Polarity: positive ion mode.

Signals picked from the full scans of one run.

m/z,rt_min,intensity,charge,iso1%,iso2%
156.995,12.98,1.8e1,-,-,-
140.960,12.98,1.7e1,-,-,-
243.888,12.99,2.5e1,-,-,-
468.390,12.99,2.1e1,-,-,-
491.288,13.00,7.6e1,-,-,-
722.513,13.00,5.2e1,-,-,-
567.208,13.00,2.6e1,-,-,-
532.419,13.01,4.6e1,-,-,-
408.379,13.01,3.5e1,-,-,-
722.523,13.01,5.7e1,-,-,-
335.269,13.01,3.3e1,-,-,-
545.393,13.01,2.1e1,-,-,-
549.423,13.02,6.8e1,1,31,-
895.513,13.02,5.7e1,-,-,-
588.370,13.02,5.2e1,-,-,-
890.560,13.02,4.8e1,-,-,-
143.962,13.02,3.8e1,-,-,-
896.528,13.02,2.9e1,-,-,-
723.507,13.02,2.4e1,-,-,-
303.693,13.02,2.0e1,-,-,-
154.972,13.02,1.6e1,-,-,-
465.229,13.03,6.3e1,2,68,-
659.382,13.03,4.8e1,-,-,-
891.549,13.03,3.0e1,-,-,-
812.482,13.03,2.9e1,-,-,-
112.519,13.03,2.7e1,-,-,-
364.345,13.03,2.5e1,-,-,-
466.231,13.04,3.0e1,-,-,-
563.205,13.04,2.0e1,-,-,-
141.966,13.05,6.0e1,-,-,-
113.018,13.05,3.4e1,-,-,-
223.988,13.05,1.7e1,-,-,-
614.494,13.05,1.5e1,-,-,-
678.492,13.06,5.4e1,-,-,-
683.437,13.06,2.3e1,1,48,-
692.515,13.06,1.5e1,-,-,-
570.462,13.07,2.4e1,-,-,-
113.967,13.08,3.3e1,-,-,-
679.508,13.08,2.4e1,-,-,-
634.464,13.09,5.5e1,-,-,-
184.987,13.09,4.3e1,-,-,-
890.564,13.11,3.4e1,-,-,-
639.418,13.11,2.5e1,-,-,-
385.299,13.11,2.0e1,-,-,-
590.443,13.12,5.4e1,1,30,-
712.476,13.12,2.5e1,-,-,-
573.411,13.12,2.1e1,-,-,-
575.426,13.12,1.8e1,-,-,-
319.292,13.12,1.6e1,-,-,-
465.226,13.12,7.1e1,-,-,-
873.542,13.12,4.2e1,-,-,-
546.421,13.12,3.6e1,-,-,-
591.428,13.12,2.5e1,-,-,-
875.557,13.12,1.5e1,-,-,-
549.426,13.13,6.3e1,-,-,-
711.482,13.13,5.4e1,1,58,-
895.523,13.13,4.2e1,-,-,-
115.967,13.13,3.7e1,-,-,-
335.267,13.13,2.8e1,-,-,-
165.988,13.13,2.0e1,-,-,-
926.452,13.13,1.6e1,-,-,-
891.559,13.14,2.6e1,-,-,-
241.887,13.14,2.5e1,-,-,-
140.998,13.15,3.6e1,-,-,-
145.956,13.15,1.9e1,-,-,-
546.405,13.17,4.7e1,1,33,-
143.965,13.17,4.7e1,-,-,-
353.271,13.18,3.7e1,-,-,-
112.517,13.18,3.2e1,-,-,-
507.336,13.18,2.6e1,-,-,-
530.413,13.18,1.5e1,-,-,-
574.430,13.19,1.7e1,-,-,-
101.075,13.20,1.8e1,-,-,-
128.955,13.20,1.7e1,-,-,-
418.249,13.23,3.0e1,-,-,-
419.284,13.23,2.0e1,-,-,-
925.419,13.23,1.5e1,-,-,-
186.975,13.23,3.4e1,-,-,-
158.965,13.23,3.2e1,-,-,-
145.958,13.23,2.0e1,-,-,-
493.176,13.24,4.7e1,-,-,-
491.181,13.25,7.7e1,-,-,-
869.504,13.25,4.7e1,-,-,-
870.519,13.25,2.7e1,-,-,-
442.358,13.25,2.1e1,-,-,-
591.092,13.25,1.6e1,-,-,-
263.243,13.26,8.1e1,-,-,-
457.241,13.26,5.2e1,-,-,-
184.987,13.26,4.4e1,-,-,-
101.072,13.27,1.7e1,-,-,-
488.171,13.28,1.9e1,-,-,-
269.969,13.29,1.6e1,-,-,-
113.968,13.30,2.7e1,-,-,-
591.101,13.30,1.8e1,-,-,-
870.505,13.32,1.6e1,-,-,-
491.181,13.34,5.8e1,-,-,-
243.889,13.34,3.7e1,-,-,-
184.988,13.34,5.0e1,-,-,-
117.963,13.34,1.5e1,-,-,-
182.969,13.35,3.2e1,-,-,-
